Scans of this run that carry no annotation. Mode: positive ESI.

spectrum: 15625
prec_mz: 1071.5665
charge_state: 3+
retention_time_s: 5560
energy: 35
mass/charge,Relative
426.250,0.521
675.687,0.781
733.678,0.594
798.802,0.726
835.471,0.541
836.103,0.488
838.811,0.857
846.655,0.740
888.439,0.463
951.478,0.620
1004.104,0.564
1027.339,0.518
1043.953,0.685
1054.696,0.783
1055.785,0.517
1221.369,1.000
1293.598,0.725
1347.792,0.903

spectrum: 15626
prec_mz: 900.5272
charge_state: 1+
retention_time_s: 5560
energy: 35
mass/charge,Relative
577.621,0.135
589.871,0.129
602.751,0.162
632.615,0.122
731.454,0.175
733.604,0.141
758.212,0.166
787.695,0.139
789.417,0.124
818.822,0.125
839.823,0.127
841.349,0.193
855.408,0.188
856.705,0.146
864.956,0.136
874.176,0.139
882.613,0.302
883.573,1.000

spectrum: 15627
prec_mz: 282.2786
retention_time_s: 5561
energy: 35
mass/charge,Relative
97.028,0.052
114.045,0.044
125.066,0.057
135.105,0.072
149.162,0.055
151.128,0.054
156.037,0.061
163.031,0.109
177.028,0.110
184.130,0.050
198.056,0.078
212.268,0.054
240.213,0.047
247.281,0.974
264.235,0.110
265.224,1.000
266.262,0.046
267.059,0.048

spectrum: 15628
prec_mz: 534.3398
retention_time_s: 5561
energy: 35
mass/charge,Relative
209.010,0.099
327.314,0.087
354.321,0.110
389.075,0.119
434.311,0.151
456.990,0.086
473.427,0.139
474.413,0.171
475.430,0.113
476.746,0.107
487.731,0.107
490.324,0.120
498.432,0.115
499.296,0.125
503.226,0.096
515.440,0.620
516.344,1.000
517.305,0.187

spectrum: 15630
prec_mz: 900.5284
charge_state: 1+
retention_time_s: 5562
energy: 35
mass/charge,Relative
299.257,0.099
571.478,0.101
617.500,0.102
630.857,0.109
638.246,0.102
647.365,0.103
719.706,0.117
735.598,0.132
738.538,0.199
739.643,0.164
756.725,0.106
785.718,0.219
816.712,0.106
850.526,0.112
853.305,0.208
881.646,0.650
882.505,1.000
883.217,0.246

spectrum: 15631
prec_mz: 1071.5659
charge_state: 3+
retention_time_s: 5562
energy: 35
mass/charge,Relative
489.271,0.385
527.401,0.318
654.778,0.338
725.397,0.481
909.331,0.458
919.093,0.772
935.401,1.000
938.396,0.438
960.751,0.766
1000.856,0.379
1031.564,0.324
1038.753,0.356
1054.722,0.896
1055.808,1.000
1367.373,0.394
1405.967,0.447
1801.055,0.482
1889.445,0.349

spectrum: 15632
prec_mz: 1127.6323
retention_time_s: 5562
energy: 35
mass/charge,Relative
679.228,0.275
695.707,0.354
741.930,0.159
798.741,0.175
806.461,0.278
832.444,0.366
833.123,0.134
845.485,0.125
849.735,0.188
855.682,0.247
869.799,0.139
885.426,0.253
931.308,0.250
970.798,0.307
1035.245,1.000
1099.889,0.153
1107.746,0.289
1109.409,0.919

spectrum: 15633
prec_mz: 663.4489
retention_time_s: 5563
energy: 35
mass/charge,Relative
385.212,0.087
397.207,0.031
403.255,0.040
481.243,0.028
487.399,0.025
491.404,0.031
495.412,0.103
500.399,0.024
519.524,0.083
551.349,0.606
603.504,0.028
605.501,0.040
607.377,1.000
619.803,0.034
627.538,0.034
644.811,0.050
645.601,0.174
646.511,0.025

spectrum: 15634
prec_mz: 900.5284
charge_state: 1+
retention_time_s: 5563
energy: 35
mass/charge,Relative
513.227,0.189
597.439,0.185
602.650,0.208
607.340,0.292
617.695,0.196
703.014,0.184
721.901,0.185
776.565,0.205
777.399,0.244
787.826,0.271
824.991,0.237
841.902,0.230
855.561,0.285
857.518,0.364
866.272,0.238
882.493,1.000
883.453,0.809
884.059,0.737

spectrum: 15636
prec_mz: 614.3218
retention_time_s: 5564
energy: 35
mass/charge,Relative
257.148,0.148
261.226,0.102
287.233,0.086
307.368,0.163
335.177,0.149
365.209,0.130
367.048,0.081
521.399,0.225
535.409,0.107
553.504,0.354
554.361,0.164
568.390,0.141
578.466,0.081
582.373,0.092
585.427,0.109
595.459,1.000
596.476,0.722
597.457,0.131

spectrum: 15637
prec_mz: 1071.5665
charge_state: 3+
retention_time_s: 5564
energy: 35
mass/charge,Relative
401.586,0.637
457.173,0.730
490.401,0.558
557.195,0.496
668.286,0.513
747.606,0.800
775.374,0.706
857.991,0.681
900.691,0.511
910.607,0.521
918.958,0.672
1026.203,0.556
1027.645,0.659
1054.745,0.896
1221.218,0.970
1221.862,0.791
1301.095,1.000
1561.586,0.503

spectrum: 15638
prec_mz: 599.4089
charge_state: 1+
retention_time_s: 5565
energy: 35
mass/charge,Relative
221.116,0.325
281.237,0.069
299.318,0.096
301.146,0.075
311.275,0.104
325.289,0.069
359.332,0.072
365.342,0.074
373.354,0.073
391.326,0.126
419.266,0.128
423.511,0.070
489.419,0.107
507.420,1.000
553.369,0.116
563.716,0.127
580.423,0.150
581.430,0.969

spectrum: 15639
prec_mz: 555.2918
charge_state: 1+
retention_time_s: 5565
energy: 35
mass/charge,Relative
353.191,0.077
365.229,0.105
371.312,0.090
373.287,0.083
384.240,0.102
385.227,1.000
389.279,0.218
405.129,0.100
467.392,0.105
481.328,0.073
495.388,0.101
496.318,0.072
497.358,0.110
509.338,0.205
519.486,0.086
536.608,0.338
537.405,0.510
538.280,0.085

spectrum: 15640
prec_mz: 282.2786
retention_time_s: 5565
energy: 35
mass/charge,Relative
94.982,0.056
96.994,0.037
109.080,0.037
114.131,0.039
128.125,0.036
135.110,0.073
149.168,0.067
156.098,0.046
163.175,0.081
170.140,0.035
177.124,0.064
184.191,0.037
191.206,0.038
198.239,0.053
212.264,0.035
226.226,0.044
265.154,1.000
266.039,0.045

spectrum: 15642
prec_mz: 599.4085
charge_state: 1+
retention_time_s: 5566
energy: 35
mass/charge,Relative
209.036,0.070
221.167,0.346
233.268,0.074
281.252,0.081
299.315,0.090
364.232,0.074
365.371,0.066
373.237,0.079
377.242,0.105
391.340,0.174
424.957,0.065
441.335,0.102
507.478,1.000
525.394,0.079
553.338,0.067
563.425,0.182
580.582,0.180
581.500,0.842

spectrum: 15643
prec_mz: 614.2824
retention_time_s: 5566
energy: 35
mass/charge,Relative
289.250,0.118
305.234,0.082
307.156,0.102
351.290,0.076
479.354,0.105
497.401,0.106
521.502,0.102
539.504,0.090
551.479,0.158
552.487,0.105
553.401,0.621
554.600,0.084
555.368,0.088
567.895,0.249
569.531,0.112
570.499,0.131
595.453,1.000
596.463,0.463

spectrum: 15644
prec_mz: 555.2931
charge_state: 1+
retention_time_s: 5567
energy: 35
mass/charge,Relative
353.064,0.104
371.250,0.116
375.316,0.089
384.775,0.334
385.400,1.000
389.432,0.183
391.195,0.104
403.004,0.103
407.345,0.100
421.351,0.091
439.504,0.082
495.535,0.097
509.605,0.130
511.299,0.106
519.359,0.169
520.449,0.073
536.556,0.270
537.362,0.638

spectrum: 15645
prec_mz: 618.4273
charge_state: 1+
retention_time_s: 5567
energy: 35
mass/charge,Relative
209.099,0.171
221.044,0.158
233.161,0.163
247.249,0.132
306.987,0.207
337.267,0.116
351.278,0.130
457.430,0.118
525.363,0.187
526.529,0.099
557.458,0.132
561.346,0.141
562.424,0.128
581.251,0.143
582.418,0.372
599.536,1.000
600.525,0.891
601.329,0.136

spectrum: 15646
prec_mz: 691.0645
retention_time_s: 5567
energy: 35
mass/charge,Relative
288.128,0.258
309.090,0.303
339.266,0.190
349.398,0.234
492.337,0.219
519.479,0.298
540.520,0.262
544.971,0.216
549.498,0.286
561.551,0.260
579.490,0.200
629.715,0.292
632.461,0.420
646.055,0.579
647.596,0.322
658.400,0.632
672.596,1.000
673.710,0.798

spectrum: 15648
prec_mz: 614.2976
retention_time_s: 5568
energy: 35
mass/charge,Relative
293.172,0.108
307.226,0.119
439.352,0.107
501.202,0.108
509.250,0.174
521.302,0.125
553.410,0.646
554.580,0.211
555.526,0.125
567.432,0.277
568.459,0.147
569.733,0.119
578.992,0.155
581.420,0.145
582.369,0.132
595.506,1.000
596.479,0.593
597.476,0.164

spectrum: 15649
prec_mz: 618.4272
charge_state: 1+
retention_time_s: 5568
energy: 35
mass/charge,Relative
221.164,0.257
225.031,0.203
233.130,0.256
298.778,0.194
323.402,0.147
327.373,0.179
353.184,0.129
377.384,0.116
391.421,0.192
515.462,0.115
525.511,0.248
567.615,0.109
569.667,0.126
573.472,0.114
582.347,1.000
599.509,0.963
600.503,0.873
601.204,0.121

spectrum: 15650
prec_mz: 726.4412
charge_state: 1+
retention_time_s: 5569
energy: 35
mass/charge,Relative
232.797,0.167
327.204,0.170
362.357,0.183
384.237,0.241
501.505,0.156
547.677,0.248
553.447,0.307
561.405,0.362
611.855,0.163
641.609,0.159
665.682,0.171
667.457,0.202
668.526,0.336
679.771,0.354
694.401,0.648
695.416,0.160
707.801,0.945
708.614,1.000

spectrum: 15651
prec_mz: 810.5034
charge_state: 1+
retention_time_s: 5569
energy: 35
mass/charge,Relative
361.395,0.222
420.471,0.245
447.903,0.218
497.608,1.000
498.529,0.237
511.555,0.225
525.700,0.366
559.880,0.199
634.855,0.287
653.233,0.229
660.752,0.395
698.615,0.265
749.366,0.385
763.508,0.258
764.539,0.346
774.399,0.382
791.714,0.694
792.501,0.477

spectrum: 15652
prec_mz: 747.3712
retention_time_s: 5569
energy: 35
mass/charge,Relative
383.328,0.336
384.400,0.545
385.283,0.319
409.276,0.357
435.201,0.240
453.292,0.254
469.065,0.319
519.224,0.568
520.499,0.321
535.424,0.279
584.610,0.573
597.572,0.307
605.331,0.285
688.643,0.242
701.401,0.393
715.815,0.298
728.625,1.000
729.558,0.602

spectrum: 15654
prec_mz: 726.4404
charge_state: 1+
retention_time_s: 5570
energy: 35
mass/charge,Relative
398.268,0.218
541.523,0.308
553.168,0.228
560.557,0.251
561.490,0.230
563.345,0.312
574.362,0.239
664.911,0.226
668.444,0.256
681.294,0.235
685.418,0.254
691.532,0.243
694.432,0.788
695.464,0.314
707.256,1.000
708.003,0.297
708.620,0.837
709.462,0.417

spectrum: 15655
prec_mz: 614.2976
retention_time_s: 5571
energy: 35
mass/charge,Relative
299.191,0.102
321.158,0.093
331.332,0.079
367.260,0.078
443.533,0.091
468.922,0.111
497.763,0.084
513.524,0.088
539.577,0.127
552.211,0.083
553.546,0.588
554.453,0.084
567.799,0.156
577.453,0.187
586.115,0.090
595.439,1.000
596.402,0.863
597.123,0.123

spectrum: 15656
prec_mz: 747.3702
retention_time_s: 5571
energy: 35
mass/charge,Relative
384.178,0.596
385.393,0.561
453.248,0.239
469.452,0.527
492.685,0.247
519.499,0.361
575.386,0.210
576.355,0.264
583.415,0.255
584.528,0.728
605.562,0.267
611.542,0.227
685.617,0.325
701.545,0.235
703.443,0.290
728.576,0.406
729.499,1.000
730.357,0.212

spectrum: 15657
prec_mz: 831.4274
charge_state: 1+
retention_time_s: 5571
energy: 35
mass/charge,Relative
505.051,0.119
507.334,0.358
519.399,0.183
581.263,0.232
604.495,0.137
609.605,0.134
659.715,0.126
666.248,0.169
707.438,0.577
745.458,1.000
770.987,0.118
771.741,0.141
785.500,0.161
786.304,0.120
787.683,0.178
812.689,0.815
813.646,0.534
815.941,0.133

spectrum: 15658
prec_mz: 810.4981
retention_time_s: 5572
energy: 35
mass/charge,Relative
379.328,0.180
447.997,0.313
466.283,0.228
488.459,0.203
496.497,0.463
497.554,1.000
588.357,0.188
617.878,0.189
635.675,0.245
735.137,0.242
735.750,0.172
736.418,0.247
760.822,0.243
766.787,0.190
791.706,0.218
792.736,0.767
793.618,0.362
796.546,0.193

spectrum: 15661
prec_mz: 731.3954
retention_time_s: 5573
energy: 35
mass/charge,Relative
453.220,1.000
519.387,0.756
548.912,0.025
559.460,0.021
663.466,0.021
685.208,0.021
712.827,0.037
713.684,0.051

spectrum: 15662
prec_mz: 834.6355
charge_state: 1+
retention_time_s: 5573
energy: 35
mass/charge,Relative
419.504,0.111
478.265,0.024
492.200,0.026
496.461,1.000
672.426,0.030
699.904,0.042
788.293,0.022
816.418,0.145
817.405,0.022

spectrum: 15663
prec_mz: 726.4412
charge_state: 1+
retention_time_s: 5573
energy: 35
mass/charge,Relative
240.791,0.224
407.442,0.189
467.364,0.320
481.183,0.202
507.284,0.258
519.776,0.190
541.607,0.441
543.783,0.206
559.504,0.166
561.689,0.474
587.457,0.165
595.252,0.169
613.532,0.243
671.705,0.191
681.637,0.175
695.160,0.640
708.748,0.853
709.592,1.000

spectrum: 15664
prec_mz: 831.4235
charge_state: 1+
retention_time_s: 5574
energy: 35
mass/charge,Relative
296.069,0.141
445.501,0.170
567.448,0.149
581.222,0.121
581.929,0.161
662.842,0.121
666.655,0.392
673.463,0.221
691.406,0.162
707.502,0.371
745.561,0.836
771.605,0.167
784.706,0.389
786.306,0.270
795.812,0.241
812.554,0.744
813.463,1.000
814.177,0.131

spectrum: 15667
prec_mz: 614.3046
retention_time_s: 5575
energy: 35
mass/charge,Relative
243.128,0.050
289.310,0.082
291.957,0.056
307.381,0.063
319.039,0.054
405.386,0.057
463.346,0.048
479.200,0.051
503.308,0.052
521.387,0.081
546.589,0.048
552.572,0.098
553.370,0.476
554.418,0.084
567.440,0.091
585.539,0.056
595.438,1.000
596.529,0.399

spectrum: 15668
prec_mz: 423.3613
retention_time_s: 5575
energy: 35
mass/charge,Relative
189.095,0.118
201.130,0.104
203.181,0.231
205.143,0.081
215.209,0.109
217.231,0.098
231.277,0.077
233.148,0.078
243.186,0.083
269.321,0.077
273.337,0.084
287.267,0.125
289.244,0.063
299.305,0.088
313.336,0.068
381.379,0.075
387.263,0.067
405.247,1.000

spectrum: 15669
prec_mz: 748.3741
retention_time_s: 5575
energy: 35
mass/charge,Relative
336.317,0.132
391.684,0.149
469.324,0.504
511.540,0.139
519.515,0.188
520.713,0.151
535.397,0.339
547.607,0.159
575.728,0.271
583.393,0.290
645.408,0.250
663.625,0.138
664.671,0.201
687.261,0.213
703.835,0.350
713.737,0.144
729.483,1.000
730.550,0.258

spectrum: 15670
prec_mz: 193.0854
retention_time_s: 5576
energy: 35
mass/charge,Relative
132.997,0.023
160.993,1.000
165.043,0.035
175.046,0.024

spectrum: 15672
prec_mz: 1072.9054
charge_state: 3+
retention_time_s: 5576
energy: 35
mass/charge,Relative
297.286,0.691
441.228,0.547
539.142,0.482
675.589,0.558
685.656,0.547
703.306,0.469
845.172,0.795
858.059,0.635
885.657,0.753
896.802,0.552
964.621,0.458
999.156,0.946
1003.128,0.935
1054.662,1.000
1215.077,0.556
1255.839,0.507
1461.059,0.625
1723.090,0.476

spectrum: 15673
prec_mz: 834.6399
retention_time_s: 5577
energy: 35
mass/charge,Relative
339.410,0.068
419.403,0.165
477.889,0.025
496.505,1.000
583.456,0.021
644.117,0.024
798.578,0.020
816.404,0.090
817.385,0.051

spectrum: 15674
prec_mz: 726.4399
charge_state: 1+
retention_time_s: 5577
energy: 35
mass/charge,Relative
375.444,0.302
451.347,0.314
479.478,0.414
529.432,0.506
539.358,0.348
543.471,0.622
561.585,0.408
564.332,0.308
597.640,0.336
613.616,0.263
681.041,0.515
683.027,0.288
691.214,0.261
691.839,0.303
695.066,0.352
708.738,0.604
709.537,1.000
710.832,0.292

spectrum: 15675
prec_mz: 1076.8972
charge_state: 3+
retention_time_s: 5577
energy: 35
mass/charge,Relative
482.368,0.246
493.243,0.630
590.265,0.391
621.870,0.273
677.220,0.619
678.752,0.265
711.892,0.245
734.984,0.643
874.433,0.331
884.275,0.678
891.837,0.244
947.536,0.591
962.566,0.456
975.649,0.458
1059.643,1.000
1205.941,0.242
1370.482,0.541
1511.811,0.526

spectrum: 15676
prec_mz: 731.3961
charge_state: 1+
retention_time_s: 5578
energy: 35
mass/charge,Relative
453.258,1.000
519.426,0.689
569.562,0.026
712.504,0.052
713.512,0.066

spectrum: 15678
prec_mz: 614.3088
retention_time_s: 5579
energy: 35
mass/charge,Relative
223.140,0.091
282.302,0.090
301.263,0.128
393.347,0.091
479.721,0.098
539.518,0.204
552.803,0.231
553.449,0.547
554.480,0.132
555.519,0.105
557.248,0.107
568.314,0.113
571.392,0.091
577.691,0.234
581.754,0.117
595.461,1.000
596.510,0.826
597.551,0.120

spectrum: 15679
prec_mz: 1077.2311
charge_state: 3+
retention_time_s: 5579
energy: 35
mass/charge,Relative
343.299,0.281
595.543,0.356
618.495,0.333
694.637,0.285
802.737,0.239
844.936,0.331
848.426,0.328
896.301,0.370
930.120,0.323
964.319,0.315
971.083,0.404
974.711,0.364
993.014,0.235
1015.321,0.245
1032.631,1.000
1044.873,0.264
1058.492,0.593
1187.775,0.663

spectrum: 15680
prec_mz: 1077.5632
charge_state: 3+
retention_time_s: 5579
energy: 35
mass/charge,Relative
371.238,0.608
476.498,0.456
568.267,0.474
593.323,0.473
684.652,0.533
703.713,0.563
707.694,0.504
754.509,0.670
798.235,0.742
827.761,0.438
853.804,0.553
942.260,0.667
968.934,0.731
1000.123,0.883
1031.574,0.567
1041.726,0.585
1059.062,1.000
1059.994,0.417

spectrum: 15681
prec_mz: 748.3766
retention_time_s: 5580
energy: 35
mass/charge,Relative
419.203,0.168
423.283,0.204
469.225,1.000
470.209,0.212
519.218,0.677
535.461,0.208
563.539,0.182
575.722,0.193
591.674,0.160
611.855,0.273
616.407,0.177
633.573,0.237
647.549,0.154
659.653,0.258
685.638,0.185
729.551,0.696
730.367,0.193
730.989,0.212

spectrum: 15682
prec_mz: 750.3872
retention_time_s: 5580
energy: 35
mass/charge,Relative
568.405,0.027
570.516,0.294
580.568,0.023
586.572,0.026
588.394,1.000
630.354,0.023
658.575,0.022
663.511,0.020
704.688,0.032
705.564,0.043
713.874,0.027
716.019,0.038
731.766,0.071
732.580,0.028

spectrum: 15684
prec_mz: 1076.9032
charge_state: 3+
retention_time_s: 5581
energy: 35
mass/charge,Relative
391.533,0.487
483.200,0.705
571.407,0.559
683.555,0.477
704.286,0.508
764.402,0.648
782.852,1.000
866.969,0.583
889.544,0.603
914.884,0.871
926.451,0.602
963.557,0.494
1027.839,0.656
1040.808,0.772
1058.702,0.889
1059.701,0.753
1060.962,0.656
1190.262,0.766

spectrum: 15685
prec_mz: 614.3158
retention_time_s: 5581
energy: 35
mass/charge,Relative
307.200,0.124
325.239,0.071
333.286,0.093
363.320,0.089
395.274,0.109
459.248,0.072
472.365,0.086
496.845,0.070
517.689,0.084
522.881,0.081
539.423,0.087
540.658,0.151
553.470,0.308
555.412,0.074
567.449,0.171
577.270,0.104
595.398,1.000
596.572,0.681

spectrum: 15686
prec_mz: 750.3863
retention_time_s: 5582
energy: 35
mass/charge,Relative
471.396,0.024
570.414,0.186
588.499,1.000
657.684,0.029
704.008,0.024
731.589,0.081
732.606,0.049

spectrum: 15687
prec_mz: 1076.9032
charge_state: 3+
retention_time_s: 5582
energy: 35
mass/charge,Relative
369.197,0.312
518.372,0.254
695.931,0.428
723.496,0.387
780.459,0.246
798.104,0.406
811.769,0.247
837.647,0.254
852.205,0.338
924.118,0.329
934.740,0.385
942.882,0.290
962.622,0.347
968.136,0.488
973.189,0.397
1024.752,0.396
1044.750,1.000
1058.868,0.655

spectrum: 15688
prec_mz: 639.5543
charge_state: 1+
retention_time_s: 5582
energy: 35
mass/charge,Relative
327.270,0.070
369.285,0.102
371.246,0.159
387.141,0.162
389.359,0.416
406.931,0.292
425.199,0.057
440.903,0.061
467.411,0.053
547.307,0.064
579.314,0.212
580.347,0.057
591.185,0.057
603.491,0.092
607.379,0.073
611.589,0.261
621.466,1.000
622.421,0.089

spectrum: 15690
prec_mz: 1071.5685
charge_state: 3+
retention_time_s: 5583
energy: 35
mass/charge,Relative
355.325,0.217
394.294,0.207
468.644,0.208
496.798,0.392
587.191,0.185
639.829,0.204
655.707,0.226
789.657,0.426
814.035,0.231
817.937,0.198
829.714,0.305
911.677,0.554
958.015,0.203
1014.158,0.302
1016.450,0.318
1040.245,0.884
1053.538,1.000
1054.293,0.317

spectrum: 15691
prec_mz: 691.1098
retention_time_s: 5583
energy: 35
mass/charge,Relative
285.748,0.199
351.315,0.219
378.412,0.226
432.661,0.273
461.287,0.377
492.540,0.249
519.549,0.239
529.389,0.222
577.500,0.235
591.107,0.279
604.686,0.208
631.721,0.395
632.612,0.267
644.607,0.292
646.162,0.504
647.505,0.218
672.459,0.962
673.568,1.000

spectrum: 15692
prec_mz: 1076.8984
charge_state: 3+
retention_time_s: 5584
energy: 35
mass/charge,Relative
474.982,0.513
536.131,0.399
581.298,0.575
644.525,0.459
685.682,0.776
808.808,0.740
817.360,0.389
845.435,0.669
895.824,0.517
897.680,0.877
915.793,0.444
916.658,0.380
925.856,1.000
947.633,0.488
953.534,0.590
1009.965,0.444
1020.051,0.577
1937.933,0.379

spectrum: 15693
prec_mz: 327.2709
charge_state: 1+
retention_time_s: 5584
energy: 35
mass/charge,Relative
111.089,0.035
128.932,0.077
129.934,0.035
130.996,0.038
143.072,0.054
213.153,0.054
214.222,0.044
227.046,0.067
228.097,0.039
250.295,0.061
269.189,0.065
281.300,0.048
282.237,0.057
291.336,0.057
292.273,0.055
299.299,0.043
309.252,0.615
310.248,1.000

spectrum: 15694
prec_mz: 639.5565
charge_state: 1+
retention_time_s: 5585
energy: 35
mass/charge,Relative
371.395,0.102
387.217,0.131
388.352,0.067
389.382,0.445
406.487,0.175
407.225,0.199
449.441,0.087
487.373,0.055
579.374,0.471
580.659,0.208
590.122,0.061
593.507,0.064
597.510,0.059
603.492,0.092
607.306,0.056
611.650,0.172
620.776,0.209
621.578,1.000

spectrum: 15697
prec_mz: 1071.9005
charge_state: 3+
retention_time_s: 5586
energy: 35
mass/charge,Relative
496.341,0.542
503.151,0.881
528.490,0.720
691.732,0.602
719.548,0.481
776.687,0.509
807.376,0.698
842.637,0.570
865.666,0.649
870.561,1.000
1001.823,0.515
1025.910,0.890
1035.726,0.479
1039.697,0.899
1043.580,0.636
1053.300,0.908
1053.942,0.921
1054.782,0.544

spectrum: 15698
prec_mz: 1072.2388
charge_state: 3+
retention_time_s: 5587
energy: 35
mass/charge,Relative
390.540,0.433
394.285,1.000
417.439,0.470
524.528,0.853
549.572,0.947
710.169,0.429
743.772,0.955
766.505,0.447
770.554,0.976
797.783,0.650
805.595,0.547
813.609,0.683
830.147,0.482
851.401,0.423
897.942,0.568
983.909,0.422
1014.548,0.927
1148.089,0.581

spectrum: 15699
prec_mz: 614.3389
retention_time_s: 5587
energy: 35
mass/charge,Relative
227.222,0.135
293.301,0.105
351.271,0.097
415.308,0.108
429.472,0.110
501.467,0.130
539.809,0.151
553.319,0.247
554.562,0.138
555.531,0.101
556.408,0.107
567.576,0.137
568.630,0.097
577.508,0.148
578.289,0.113
595.524,1.000
596.445,0.398
597.342,0.240

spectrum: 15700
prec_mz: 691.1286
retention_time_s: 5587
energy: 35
mass/charge,Relative
270.131,0.195
362.174,0.153
363.675,0.155
393.371,0.155
402.259,0.303
413.484,0.189
425.083,0.177
524.666,0.246
531.341,0.148
549.779,0.239
558.246,0.307
559.294,0.175
583.879,0.164
598.309,0.171
633.540,0.237
661.581,0.151
672.597,1.000
673.473,0.491

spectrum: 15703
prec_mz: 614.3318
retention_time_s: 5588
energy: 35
mass/charge,Relative
295.245,0.136
369.007,0.166
391.455,0.137
396.709,0.145
403.117,0.188
551.315,0.184
553.413,0.493
554.667,0.249
555.411,0.161
567.611,0.431
569.528,0.147
577.539,0.222
578.459,0.182
583.326,0.175
585.272,0.150
595.432,1.000
596.408,0.565
597.261,0.246

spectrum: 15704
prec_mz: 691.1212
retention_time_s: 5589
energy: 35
mass/charge,Relative
287.827,0.220
492.274,0.167
503.428,0.174
523.561,0.204
528.335,0.163
529.596,0.149
532.893,0.153
546.470,0.173
558.289,0.193
593.576,0.152
630.685,0.157
632.446,0.144
643.627,0.205
647.419,0.253
654.551,0.222
658.405,0.150
672.605,1.000
673.626,0.514

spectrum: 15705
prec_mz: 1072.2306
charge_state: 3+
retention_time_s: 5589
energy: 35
mass/charge,Relative
507.349,0.647
601.214,0.310
631.504,0.287
649.784,0.273
718.475,0.323
725.659,0.592
733.345,0.311
734.807,0.256
754.112,0.386
756.660,0.299
758.348,0.336
883.730,1.000
890.680,0.288
957.654,0.354
990.319,0.287
997.401,0.283
1011.967,0.411
1053.797,0.898

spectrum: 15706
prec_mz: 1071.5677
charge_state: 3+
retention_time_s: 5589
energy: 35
mass/charge,Relative
496.714,1.000
545.326,0.339
584.490,0.312
651.615,0.313
699.326,0.344
709.262,0.312
761.611,0.338
766.064,0.509
815.442,0.421
941.457,0.312
983.214,0.361
987.672,0.477
1001.392,0.501
1012.200,0.273
1025.117,0.304
1035.479,0.431
1039.608,0.530
1053.542,0.994

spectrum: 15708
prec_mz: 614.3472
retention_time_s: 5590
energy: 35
mass/charge,Relative
226.991,0.218
262.714,0.123
293.337,0.096
307.255,0.146
325.253,0.097
392.389,0.103
397.185,0.112
440.711,0.096
539.893,0.114
553.104,0.109
555.467,0.159
567.524,0.405
568.656,0.105
569.492,0.104
577.490,0.258
578.643,0.194
595.439,0.917
596.633,1.000

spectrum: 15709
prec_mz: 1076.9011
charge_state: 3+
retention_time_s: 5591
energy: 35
mass/charge,Relative
471.205,0.657
579.540,0.463
709.645,0.476
757.227,0.516
773.548,0.423
821.916,0.562
859.404,0.601
865.240,0.995
883.497,0.447
899.640,1.000
945.078,0.615
973.059,0.834
1008.618,0.354
1019.659,0.483
1031.539,0.605
1059.451,0.885
1078.993,0.735
1361.833,0.767

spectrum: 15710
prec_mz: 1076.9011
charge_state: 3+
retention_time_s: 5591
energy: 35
mass/charge,Relative
459.880,0.331
628.676,0.263
679.597,0.243
689.350,0.432
697.618,0.606
742.636,0.301
808.666,1.000
925.735,0.411
933.604,0.221
942.874,0.201
963.525,0.279
973.448,0.543
977.901,0.637
988.717,0.236
1031.947,0.409
1040.776,0.214
1053.452,0.401
1058.449,0.818

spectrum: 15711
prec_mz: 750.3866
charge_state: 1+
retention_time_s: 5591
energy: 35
mass/charge,Relative
307.293,0.033
420.477,0.032
501.246,0.030
507.448,0.044
527.403,0.036
570.508,0.057
571.408,0.176
579.744,0.032
588.370,0.661
589.446,1.000
663.394,0.029
665.305,0.031
677.564,0.034
705.197,0.031
706.155,0.043
723.903,0.028
732.544,0.081
733.509,0.123

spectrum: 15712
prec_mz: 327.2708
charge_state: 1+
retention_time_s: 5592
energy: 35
mass/charge,Relative
110.947,0.045
128.993,0.071
141.118,0.035
142.977,0.049
212.980,0.066
214.137,0.038
227.221,0.042
228.178,0.038
249.189,0.060
250.252,0.065
269.186,0.046
281.200,0.041
282.283,0.053
291.320,0.032
292.254,0.053
299.267,0.043
309.234,0.633
310.280,1.000

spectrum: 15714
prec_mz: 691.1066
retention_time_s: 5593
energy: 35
mass/charge,Relative
252.179,0.153
270.156,0.458
271.084,0.166
282.856,0.180
402.350,0.197
491.476,0.328
492.473,0.205
532.865,0.210
551.501,0.154
573.701,0.169
627.834,0.173
631.715,0.354
646.380,0.382
647.405,0.242
654.853,0.193
659.331,0.163
672.529,1.000
673.590,0.633

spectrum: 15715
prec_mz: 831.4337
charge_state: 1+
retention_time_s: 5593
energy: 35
mass/charge,Relative
372.412,0.174
491.443,0.159
507.405,0.274
519.332,0.202
581.428,0.176
666.574,0.771
667.706,0.299
684.659,0.144
691.320,0.162
719.443,0.175
753.862,0.146
766.361,0.251
769.778,0.192
784.419,0.151
785.434,0.176
799.803,0.260
812.424,1.000
813.495,0.868

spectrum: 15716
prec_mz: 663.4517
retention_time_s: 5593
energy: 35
mass/charge,Relative
367.450,0.033
385.319,0.042
405.087,0.044
463.373,0.156
495.316,0.080
551.286,0.631
587.437,0.032
589.593,0.035
591.073,0.047
603.333,0.065
605.601,0.052
607.361,1.000
616.764,0.052
617.461,0.058
619.331,0.109
635.732,0.033
645.477,0.222
646.567,0.048

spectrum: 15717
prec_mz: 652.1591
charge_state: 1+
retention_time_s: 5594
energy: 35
mass/charge,Relative
271.048,1.000
272.184,0.150
433.209,0.044
475.241,0.031
519.175,0.557
520.291,0.169
565.189,0.065
633.480,0.060
634.530,0.032

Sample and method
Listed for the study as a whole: Petroselinum crispum, blank sample
Instrument: LTQ-FT (Thermo Fisher Scientific)
Sample: organism: Petroselinum crispum; treatment: cultivation shelf grown; cultivar: Paramount; tissue: shoot
Data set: LC-MS analysis of parsley
